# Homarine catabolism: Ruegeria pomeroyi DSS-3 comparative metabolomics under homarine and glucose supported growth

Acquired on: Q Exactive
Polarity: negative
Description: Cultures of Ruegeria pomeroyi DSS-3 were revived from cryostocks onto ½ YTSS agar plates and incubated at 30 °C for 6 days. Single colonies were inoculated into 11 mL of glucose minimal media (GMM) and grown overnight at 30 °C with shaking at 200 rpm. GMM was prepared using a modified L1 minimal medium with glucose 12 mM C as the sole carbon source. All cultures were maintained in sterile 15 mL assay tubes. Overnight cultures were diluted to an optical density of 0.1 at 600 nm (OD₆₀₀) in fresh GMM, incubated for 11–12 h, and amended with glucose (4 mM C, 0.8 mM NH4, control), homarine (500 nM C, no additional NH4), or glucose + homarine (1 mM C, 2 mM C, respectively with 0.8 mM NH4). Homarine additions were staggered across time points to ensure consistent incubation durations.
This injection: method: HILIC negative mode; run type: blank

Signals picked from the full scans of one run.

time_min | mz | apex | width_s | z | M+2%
9.23 | 116.0242 | 6.5e4 | 16 | - | -
9.23 | 116.0341 | 5.2e4 | 40 | - | -
9.23 | 216.0884 | 5.1e4 | 15 | - | -
9.23 | 135.0665 | 4.8e4 | 17 | - | -
9.23 | 142.0400 | 3.4e4 | 19 | - | -
9.24 | 147.0666 | 1.3e5 | 9 | - | -
9.24 | 189.0774 | 1.0e5 | 9 | - | -
9.24 | 156.0557 | 5.2e4 | 16 | - | -
9.24 | 185.0822 | 4.2e4 | 15 | - | -
9.24 | 228.0887 | 4.2e4 | 14 | - | -
9.24 | 243.0998 | 3.8e4 | 9 | - | -
9.24 | 183.0669 | 3.5e4 | 29 | - | -
9.24 | 135.0553 | 3.5e4 | 27 | - | -
9.26 | 332.9157 | 3.0e5 | 30 | 1 | -
9.26 | 329.9224 | 1.7e5 | 28 | - | -
9.26 | 311.9120 | 1.0e5 | 27 | - | -
9.26 | 276.9316 | 7.6e4 | 31 | - | -
9.28 | 150.8856 | 5.0e4 | 39 | - | -
9.28 | 186.0432 | 4.0e4 | 7 | - | -
9.28 | 146.0543 | 3.6e4 | 19 | - | -
9.29 | 82.0286 | 1.7e5 | 12 | - | -
9.29 | 144.0557 | 1.1e5 | 9 | - | -
9.29 | 120.0192 | 4.0e4 | 36 | - | -
9.31 | 91.0289 | 2.9e5 | 12 | - | -
9.31 | 130.0399 | 2.3e5 | 13 | - | -
9.31 | 90.0085 | 8.2e4 | 13 | - | -
9.31 | 187.0616 | 6.7e4 | 9 | - | -
9.31 | 108.0555 | 4.5e4 | 10 | - | -
9.31 | 184.0619 | 4.5e4 | 26 | - | -
9.31 | 191.0567 | 4.1e4 | 22 | - | -
9.32 | 258.9209 | 2.2e5 | 63 | - | -
9.32 | 131.0353 | 2.2e5 | 12 | - | -
9.32 | 133.0509 | 1.7e5 | 9 | - | -
9.32 | 93.0081 | 1.0e5 | 9 | - | -
9.32 | 160.0507 | 7.4e4 | 5 | - | -
9.32 | 133.0590 | 6.2e4 | 17 | - | -
9.32 | 119.0603 | 5.6e4 | 4 | - | -
9.32 | 89.0133 | 5.1e4 | 15 | - | -
9.32 | 225.0890 | 4.7e4 | 41 | - | -
9.32 | 108.0385 | 4.6e4 | 12 | - | -
9.32 | 174.0665 | 4.0e4 | 16 | - | -
9.32 | 210.9372 | 3.4e4 | 7 | - | -
9.34 | 246.0570 | 3.5e5 | 72 | - | -
9.34 | 196.0644 | 1.2e5 | 56 | - | -
9.34 | 257.9246 | 6.3e4 | 24 | - | -
9.35 | 352.1256 | 4.1e4 | 15 | - | -
9.37 | 424.1580 | 4.8e4 | 21 | - | -
9.38 | 61.0166 | 4.6e4 | 11 | - | -
9.40 | 248.0536 | 1.4e5 | 71 | - | -
9.43 | 121.0988 | 4.6e4 | 14 | - | -
9.45 | 61.1153 | 6.2e4 | 5 | - | -
9.45 | 62.9841 | 3.9e4 | 65 | - | -
9.47 | 88.0027 | 3.3e5 | 38 | - | -
9.47 | 282.0844 | 5.3e4 | 9 | - | -
9.47 | 318.0611 | 5.3e4 | 14 | - | -
9.50 | 109.0395 | 3.3e5 | 7 | - | -
9.50 | 66.0085 | 2.5e5 | 4 | - | -
9.50 | 121.0508 | 2.3e5 | 6 | - | -
9.50 | 96.9589 | 1.0e5 | 9 | - | -
9.50 | 84.0191 | 1.0e5 | 4 | - | -
9.50 | 72.9919 | 9.8e4 | 4 | - | -
9.50 | 88.9868 | 9.1e4 | 6 | - | -
9.50 | 89.9684 | 8.3e4 | 11 | - | -
9.50 | 172.0275 | 6.5e4 | 4 | - | -
9.50 | 84.9894 | 6.1e4 | 68 | - | -
9.50 | 104.0242 | 5.3e4 | 8 | - | -
9.50 | 164.0457 | 5.2e4 | 8 | - | -
9.50 | 186.0430 | 4.2e4 | 4 | - | -
9.50 | 126.0298 | 3.4e4 | 40 | - | -
9.51 | 117.0181 | 2.1e5 | 68 | - | -
9.60 | 311.0989 | 3.0e5 | 15 | 1 | 33
9.60 | 123.9481 | 5.8e4 | 12 | - | -
9.62 | 121.0433 | 4.5e4 | 20 | - | -
9.64 | 195.9755 | 1.4e5 | 30 | - | -
9.67 | 341.1093 | 6.3e4 | 14 | - | -
9.67 | 108.9186 | 3.6e4 | 35 | - | -
9.70 | 88.0027 | 3.2e5 | 16 | - | -
9.70 | 87.9714 | 1.4e5 | 32 | - | -
9.71 | 252.9415 | 4.3e4 | 31 | - | -
9.74 | 109.0395 | 2.4e5 | 14 | - | -
9.78 | 140.9748 | 1.9e5 | 35 | - | -
9.78 | 193.9785 | 1.0e5 | 34 | - | -
9.78 | 197.9725 | 7.3e4 | 28 | - | -
9.78 | 123.9481 | 5.4e4 | 16 | - | -
9.78 | 248.9794 | 3.4e4 | 28 | - | -
9.78 | 329.4825 | 3.4e4 | 7 | - | -
9.79 | 198.0779 | 1.0e5 | 4 | - | -
9.79 | 89.9684 | 9.6e4 | 25 | - | -
9.79 | 90.0085 | 8.9e4 | 4 | - | -
9.79 | 198.9536 | 7.4e4 | 50 | - | -
9.79 | 89.0133 | 5.9e4 | 7 | - | -
9.79 | 216.0885 | 4.7e4 | 10 | - | -
9.79 | 138.0297 | 3.3e4 | 23 | - | -
9.81 | 144.9690 | 7.6e4 | 36 | - | -
9.84 | 74.9389 | 1.1e5 | 41 | - | -
9.84 | 98.9727 | 5.2e4 | 66 | - | -
9.84 | 160.0620 | 4.0e4 | 11 | - | -
9.84 | 61.0164 | 3.4e4 | 11 | - | -
9.84 | 186.0432 | 3.4e4 | 15 | - | -
9.85 | 142.9719 | 1.8e5 | 33 | - | -
9.87 | 125.9452 | 5.4e4 | 30 | - | -
9.90 | 167.0202 | 1.1e5 | 12 | - | -
9.90 | 112.0140 | 5.7e4 | 74 | - | -
9.92 | 245.1141 | 4.7e4 | 11 | - | -
9.92 | 110.9248 | 4.3e4 | 37 | - | -
9.95 | 126.9025 | 3.4e4 | 28 | - | -
9.96 | 207.0294 | 7.3e4 | 8 | - | -
9.96 | 250.0488 | 3.8e4 | 39 | - | -
9.96 | 228.9951 | 3.7e4 | 8 | - | -
9.98 | 132.8667 | 3.3e5 | 76 | - | -
9.98 | 215.0323 | 2.3e5 | 16 | 1 | 36
9.98 | 68.9945 | 7.7e4 | 53 | - | -
9.99 | 184.0067 | 1.2e5 | 75 | - | -
9.99 | 406.9022 | 4.3e4 | 16 | - | -
10.01 | 173.0817 | 7.3e4 | 16 | - | -
10.03 | 131.0353 | 1.8e5 | 4 | - | -
10.03 | 122.0348 | 1.2e5 | 9 | - | -
10.03 | 146.8658 | 7.4e4 | 25 | - | -
10.03 | 383.1312 | 6.0e4 | 11 | - | -
10.03 | 259.9207 | 4.8e4 | 16 | - | -
10.03 | 216.0883 | 4.2e4 | 27 | - | -
10.03 | 179.0560 | 3.5e4 | 25 | - | -
10.03 | 164.0456 | 3.5e4 | 10 | - | -
10.04 | 96.9209 | 1.2e5 | 73 | - | -
10.04 | 144.8687 | 8.7e4 | 29 | - | -
10.04 | 108.9007 | 8.1e4 | 67 | - | -
10.04 | 390.8859 | 3.9e4 | 12 | - | -
10.04 | 99.9689 | 3.7e4 | 19 | - | -
10.06 | 152.8827 | 6.4e4 | 9 | - | -
10.06 | 74.9606 | 5.4e4 | 20 | - | -
10.06 | 148.8627 | 4.2e4 | 16 | - | -
10.06 | 132.9922 | 4.0e4 | 9 | - | -
10.07 | 128.9981 | 2.6e5 | 10 | - | -
10.07 | 130.9951 | 1.8e5 | 9 | - | -
10.07 | 336.8985 | 9.8e4 | 13 | 1 | -
10.07 | 328.1686 | 6.5e4 | 9 | - | -
10.07 | 134.8824 | 4.7e4 | 19 | - | -
10.09 | 88.0027 | 2.7e5 | 51 | - | -
10.09 | 223.0285 | 2.0e5 | 7 | - | -
10.09 | 150.8856 | 7.0e4 | 11 | - | -
10.09 | 227.0227 | 6.8e4 | 8 | - | -
10.09 | 93.0135 | 6.5e4 | 8 | - | -
10.09 | 67.0289 | 4.6e4 | 9 | - | -
10.10 | 209.9337 | 3.1e5 | 9 | - | -
10.10 | 200.9999 | 2.5e5 | 8 | - | -
10.10 | 225.0256 | 2.4e5 | 8 | - | -
10.10 | 212.9280 | 9.5e4 | 9 | - | -
10.10 | 199.0042 | 8.9e4 | 12 | - | -
10.10 | 187.0609 | 8.1e4 | 21 | - | -
10.10 | 242.1033 | 7.6e4 | 9 | - | -
10.10 | 305.0878 | 5.1e4 | 6 | - | -
10.10 | 319.0556 | 4.2e4 | 5 | - | -
10.12 | 155.9102 | 2.6e5 | 5 | - | -
10.12 | 277.0928 | 2.5e5 | 7 | - | -
10.12 | 157.9073 | 2.4e5 | 5 | - | -
10.12 | 136.8621 | 1.8e5 | 23 | - | -
10.12 | 211.9307 | 1.6e5 | 9 | - | -
10.12 | 156.9956 | 8.0e4 | 7 | - | -
10.12 | 78.9176 | 7.8e4 | 86 | - | -
10.12 | 168.8354 | 7.8e4 | 8 | - | -
10.12 | 159.9045 | 5.5e4 | 5 | - | -
10.12 | 289.9085 | 4.7e4 | 10 | - | -
10.12 | 203.0927 | 4.4e4 | 9 | - | -
10.14 | 170.8324 | 1.5e5 | 7 | - | -
10.14 | 182.9293 | 5.9e4 | 4 | - | -
10.15 | 288.9089 | 3.0e5 | 12 | - | -
10.15 | 171.8307 | 2.5e5 | 11 | - | -
10.15 | 287.9114 | 1.0e5 | 12 | - | -
10.15 | 74.9924 | 8.2e4 | 4 | - | -
10.15 | 173.8280 | 7.5e4 | 10 | - | -
10.15 | 172.8297 | 6.8e4 | 6 | - | -
10.15 | 366.8863 | 6.3e4 | 10 | - | -
10.17 | 364.8892 | 1.2e5 | 7 | - | -
10.17 | 230.9163 | 6.7e4 | 7 | - | -
10.17 | 268.9014 | 5.3e4 | 6 | - | -
10.17 | 227.2013 | 3.3e4 | 56 | - | -
10.18 | 129.0182 | 2.6e5 | 15 | - | -
10.18 | 214.0811 | 1.2e5 | 10 | - | -
10.18 | 143.1067 | 9.9e4 | 28 | - | -
10.18 | 180.9254 | 3.7e4 | 7 | - | -
10.18 | 143.0703 | 3.6e4 | 16 | - | -
10.20 | 85.0282 | 1.0e5 | 23 | - | -
10.20 | 61.0138 | 8.3e4 | 7 | - | -
10.23 | 82.0286 | 3.2e5 | 9 | - | -
10.23 | 65.0132 | 2.7e5 | 5 | - | -
10.23 | 111.0552 | 1.2e5 | 7 | - | -
10.23 | 113.0344 | 4.1e4 | 13 | - | -
10.23 | 157.0358 | 3.9e4 | 8 | - | -
10.25 | 136.0505 | 2.9e5 | 7 | - | -
10.25 | 82.0398 | 2.7e5 | 5 | - | -
10.25 | 148.0506 | 2.6e5 | 7 | - | -
10.25 | 107.0432 | 2.0e5 | 7 | - | -
10.25 | 65.9973 | 1.6e5 | 6 | - | -
10.25 | 122.0348 | 1.6e5 | 7 | - | -
10.25 | 61.0020 | 1.5e5 | 6 | - | -
10.25 | 66.0085 | 1.5e5 | 6 | - | -
10.25 | 138.0662 | 1.4e5 | 9 | - | -
10.25 | 149.0458 | 9.0e4 | 7 | - | -
10.25 | 146.0714 | 8.8e4 | 6 | - | -
10.25 | 133.0590 | 7.4e4 | 6 | - | -
10.25 | 108.0555 | 7.0e4 | 5 | - | -
10.25 | 134.0712 | 6.9e4 | 18 | - | -
10.25 | 172.0620 | 6.5e4 | 28 | - | -
10.25 | 164.0456 | 6.3e4 | 4 | - | -
10.25 | 184.0619 | 5.8e4 | 12 | - | -
10.25 | 201.0768 | 5.5e4 | 18 | - | -
10.25 | 190.0728 | 5.5e4 | 5 | - | -
10.25 | 152.0456 | 5.4e4 | 14 | - | -
10.25 | 67.0289 | 5.3e4 | 6 | - | -
10.25 | 69.0081 | 5.2e4 | 14 | - | -
10.25 | 146.0349 | 4.6e4 | 23 | - | -
10.25 | 210.0781 | 4.5e4 | 13 | - | -
10.25 | 183.0668 | 4.3e4 | 20 | - | -
10.25 | 94.0286 | 4.1e4 | 10 | - | -
10.25 | 138.0297 | 3.8e4 | 24 | - | -
10.25 | 61.0095 | 3.7e4 | 10 | - | -
10.26 | 96.9762 | 3.4e5 | 14 | - | -
10.28 | 119.0239 | 5.3e4 | 15 | - | -
10.28 | 225.0891 | 4.9e4 | 17 | - | -
10.28 | 61.0261 | 4.8e4 | 15 | - | -
10.28 | 200.0936 | 4.6e4 | 18 | - | -
10.29 | 146.0237 | 3.5e4 | 11 | - | -
10.31 | 167.0568 | 4.4e4 | 24 | - | -
10.31 | 322.8864 | 3.8e4 | 20 | - | -
10.33 | 80.9156 | 8.7e4 | 43 | - | -
10.33 | 128.0090 | 5.1e4 | 15 | - | -
10.33 | 156.9803 | 4.1e4 | 18 | - | -
10.34 | 171.1381 | 5.4e4 | 14 | - | -
10.36 | 90.9701 | 1.5e5 | 20 | - | -
10.36 | 97.9705 | 4.4e4 | 9 | - | -
10.36 | 160.9534 | 4.1e4 | 10 | - | -
10.38 | 61.0267 | 5.1e4 | 13 | - | -
10.38 | 115.0055 | 4.5e4 | 21 | - | -
10.39 | 110.0348 | 1.7e5 | 6 | - | -
10.39 | 214.0814 | 9.8e4 | 5 | - | -
10.39 | 177.0772 | 9.8e4 | 14 | - | -
10.39 | 67.0289 | 6.6e4 | 5 | - | -
10.39 | 113.0345 | 6.4e4 | 11 | - | -
10.39 | 127.0502 | 5.6e4 | 17 | - | -
10.39 | 108.0555 | 4.9e4 | 8 | - | -
10.39 | 146.0350 | 4.5e4 | 11 | - | -
10.39 | 191.0567 | 4.2e4 | 14 | - | -
10.39 | 94.0285 | 3.7e4 | 5 | - | -
10.39 | 119.0603 | 3.4e4 | 9 | - | -
10.41 | 74.9925 | 1.1e5 | 18 | - | -
10.42 | 71.0126 | 1.4e5 | 18 | - | -
10.42 | 239.1399 | 5.4e4 | 74 | - | -
10.42 | 202.0728 | 5.2e4 | 7 | - | -
10.42 | 269.9414 | 4.8e4 | 13 | - | -
10.44 | 170.9960 | 4.1e4 | 29 | - | -
10.46 | 181.0710 | 5.3e4 | 8 | - | -
10.46 | 118.0498 | 4.0e4 | 10 | - | -
10.46 | 125.8987 | 3.8e4 | 18 | - | -
10.47 | 98.9478 | 2.9e5 | 130 | - | -
10.47 | 61.0165 | 8.9e4 | 14 | - | -
10.47 | 156.9956 | 3.9e4 | 12 | - | -
10.49 | 169.0973 | 3.7e4 | 5 | - | -
10.51 | 61.0162 | 8.6e4 | 17 | - | -
10.51 | 127.0250 | 6.9e4 | 12 | - | -
10.51 | 301.9977 | 6.3e4 | 11 | - | -
10.52 | 226.8325 | 5.3e4 | 32 | - | -
10.52 | 72.0078 | 4.9e4 | 32 | - | -
10.52 | 79.9561 | 4.8e4 | 16 | - | -
10.52 | 117.9275 | 4.2e4 | 17 | - | -
10.52 | 61.0066 | 4.1e4 | 11 | - | -
10.54 | 100.9449 | 8.9e4 | 85 | - | -
10.54 | 130.0272 | 7.2e4 | 8 | - | -
10.54 | 332.8841 | 3.9e4 | 9 | - | -
10.57 | 168.0241 | 4.5e4 | 9 | - | -
10.59 | 165.0399 | 5.9e4 | 27 | - | -
10.59 | 140.0456 | 3.6e4 | 7 | - | -
10.59 | 336.8988 | 3.4e4 | 10 | - | -
10.61 | 123.0188 | 4.4e4 | 34 | - | -
10.62 | 157.0510 | 1.8e5 | 7 | - | -
10.62 | 107.0239 | 1.1e5 | 11 | - | -
10.62 | 138.0298 | 4.5e4 | 8 | - | -
10.62 | 69.0081 | 4.4e4 | 10 | - | -
10.62 | 150.0299 | 3.7e4 | 6 | - | -
10.64 | 121.0508 | 2.5e5 | 16 | - | -
10.64 | 105.0446 | 2.5e5 | 11 | - | -
10.64 | 130.0400 | 2.2e5 | 9 | - | -
10.64 | 163.0616 | 2.2e5 | 17 | - | -
10.64 | 148.0506 | 2.1e5 | 13 | - | -
10.64 | 118.0398 | 2.1e5 | 6 | - | -
10.64 | 131.0353 | 1.9e5 | 7 | - | -
10.64 | 133.0508 | 1.8e5 | 7 | - | -
10.64 | 159.0668 | 1.8e5 | 6 | - | -
10.64 | 171.0667 | 1.7e5 | 8 | - | -
10.64 | 150.0663 | 1.7e5 | 20 | - | -
10.64 | 186.0777 | 1.6e5 | 7 | - | -
10.64 | 124.0505 | 1.4e5 | 12 | - | -
10.64 | 175.0616 | 1.4e5 | 6 | - | -
10.64 | 122.0348 | 1.4e5 | 8 | - | -
10.64 | 138.0662 | 1.2e5 | 9 | - | -
10.64 | 66.0085 | 1.2e5 | 17 | - | -
10.64 | 147.0666 | 1.1e5 | 8 | - | -
10.64 | 99.0188 | 1.1e5 | 16 | - | -
10.64 | 177.0773 | 1.0e5 | 13 | - | -
10.64 | 90.0085 | 8.3e4 | 29 | - | -
10.64 | 96.0554 | 7.3e4 | 29 | - | -
10.64 | 146.0350 | 6.1e4 | 5 | - | -
10.64 | 160.0506 | 6.0e4 | 8 | - | -
10.64 | 202.0727 | 5.9e4 | 16 | - | -
10.64 | 210.0781 | 5.8e4 | 7 | - | -
10.64 | 116.0242 | 5.6e4 | 7 | - | -
10.64 | 110.0428 | 5.5e4 | 39 | - | -
10.64 | 190.0729 | 5.2e4 | 13 | - | -
10.64 | 139.0503 | 5.1e4 | 5 | - | -
10.64 | 164.0457 | 5.1e4 | 9 | - | -
10.64 | 133.0396 | 4.5e4 | 13 | - | -
10.64 | 94.0286 | 4.2e4 | 14 | - | -
10.64 | 184.0621 | 4.2e4 | 7 | - | -
10.64 | 191.0566 | 4.1e4 | 5 | - | -
10.65 | 156.9541 | 5.1e4 | 37 | - | -
10.65 | 226.8308 | 4.8e4 | 22 | - | -
10.65 | 341.1089 | 4.1e4 | 12 | - | -
10.65 | 123.9219 | 3.5e4 | 31 | - | -
10.65 | 98.0347 | 3.4e4 | 6 | - | -
10.67 | 61.0266 | 5.1e4 | 10 | - | -
10.67 | 134.9595 | 3.8e4 | 30 | - | -
10.69 | 84.0191 | 5.2e4 | 11 | - | -
10.69 | 332.8840 | 5.1e4 | 14 | - | -
10.70 | 234.9321 | 9.6e4 | 74 | - | -
10.74 | 90.9701 | 2.1e5 | 26 | - | -
10.74 | 193.0136 | 5.3e4 | 14 | - | -
10.74 | 221.1542 | 4.6e4 | 23 | - | -
10.74 | 82.9597 | 4.3e4 | 14 | - | -
10.74 | 293.8911 | 4.0e4 | 26 | - | -
10.74 | 201.0772 | 3.7e4 | 11 | - | -
10.75 | 244.9056 | 3.5e4 | 7 | - | -
10.79 | 165.0773 | 6.8e4 | 27 | - | -
10.79 | 336.8985 | 5.0e4 | 6 | - | -
10.79 | 71.0125 | 4.4e4 | 9 | - | -
10.79 | 108.0385 | 4.4e4 | 10 | - | -
10.79 | 294.8879 | 4.2e4 | 7 | - | -
10.79 | 160.0507 | 4.2e4 | 6 | - | -
10.82 | 125.8987 | 4.6e4 | 12 | - | -
10.82 | 148.1122 | 3.6e4 | 13 | - | -
10.83 | 228.9315 | 9.3e4 | 32 | - | -
10.83 | 216.0885 | 5.8e4 | 17 | - | -
10.83 | 195.9052 | 4.7e4 | 8 | - | -
10.85 | 61.0358 | 8.1e4 | 5 | - | -
10.85 | 61.0146 | 7.2e4 | 55 | - | -
10.85 | 354.8662 | 4.4e4 | 24 | - | -
10.87 | 194.9052 | 2.1e5 | 80 | - | -
10.87 | 188.9387 | 8.5e4 | 51 | - | -
10.87 | 473.2826 | 5.5e4 | 66 | - | -
10.87 | 246.9297 | 5.0e4 | 25 | - | -
10.87 | 168.0076 | 4.5e4 | 6 | - | -
10.87 | 61.0090 | 4.3e4 | 15 | - | -
10.87 | 136.9356 | 3.9e4 | 26 | - | -
10.88 | 216.9214 | 5.4e4 | 71 | - | -
10.88 | 116.0341 | 4.6e4 | 55 | - | -
10.92 | 162.9592 | 1.2e5 | 61 | - | -
10.92 | 87.0187 | 4.9e4 | 56 | - | -
10.93 | 61.0357 | 6.7e4 | 5 | - | -
10.93 | 167.0568 | 5.3e4 | 9 | - | -
10.93 | 72.0078 | 5.3e4 | 59 | - | -
10.93 | 190.0727 | 5.3e4 | 11 | - | -
10.93 | 164.0819 | 4.7e4 | 16 | - | -
10.93 | 123.0188 | 4.3e4 | 10 | - | -
10.95 | 170.0450 | 5.6e4 | 10 | - | -
10.97 | 65.0132 | 3.3e5 | 8 | - | -
10.97 | 68.0129 | 3.2e5 | 5 | - | -
10.97 | 194.9392 | 2.8e5 | 85 | - | -
10.97 | 92.0241 | 2.6e5 | 7 | - | -
10.97 | 82.0398 | 2.3e5 | 10 | - | -
10.97 | 66.0085 | 1.7e5 | 7 | - | -
10.97 | 108.0191 | 1.2e5 | 5 | - | -
10.97 | 177.0773 | 1.1e5 | 10 | - | -
10.97 | 175.0616 | 9.0e4 | 10 | - | -
10.97 | 134.0713 | 7.9e4 | 8 | - | -
10.97 | 152.0457 | 6.3e4 | 8 | - | -
10.97 | 108.0555 | 5.5e4 | 31 | - | -
10.97 | 84.0191 | 5.3e4 | 9 | - | -
10.97 | 216.0885 | 5.0e4 | 20 | - | -
10.97 | 116.0242 | 4.7e4 | 5 | - | -
10.97 | 322.8861 | 4.7e4 | 22 | - | -
10.98 | 214.0802 | 1.4e5 | 67 | - | -
10.98 | 122.9664 | 8.2e4 | 83 | - | -
10.98 | 164.0456 | 4.4e4 | 10 | - | -
11.00 | 173.0449 | 1.3e5 | 15 | - | -
11.00 | 205.1592 | 1.2e5 | 88 | - | -
11.00 | 123.9009 | 1.1e5 | 16 | - | -
11.00 | 61.0167 | 1.0e5 | 13 | - | -
11.00 | 61.0142 | 9.4e4 | 68 | - | -
11.00 | 300.9041 | 7.3e4 | 43 | - | -
11.00 | 71.0125 | 6.1e4 | 9 | - | -
11.00 | 129.0545 | 6.1e4 | 38 | - | -
11.00 | 61.0257 | 5.6e4 | 30 | - | -
11.00 | 156.9540 | 4.7e4 | 25 | - | -
11.03 | 116.9274 | 2.9e5 | 73 | - | -
11.03 | 144.9745 | 5.4e4 | 65 | - | -
11.03 | 272.8833 | 3.8e4 | 14 | - | -
11.05 | 166.9565 | 6.4e4 | 28 | - | -
11.05 | 170.9960 | 4.5e4 | 21 | - | -
11.06 | 235.1210 | 8.0e4 | 119 | - | -
11.08 | 61.0052 | 5.6e4 | 21 | - | -
11.08 | 244.9055 | 3.3e4 | 9 | - | -
11.09 | 61.9980 | 1.0e5 | 117 | - | -
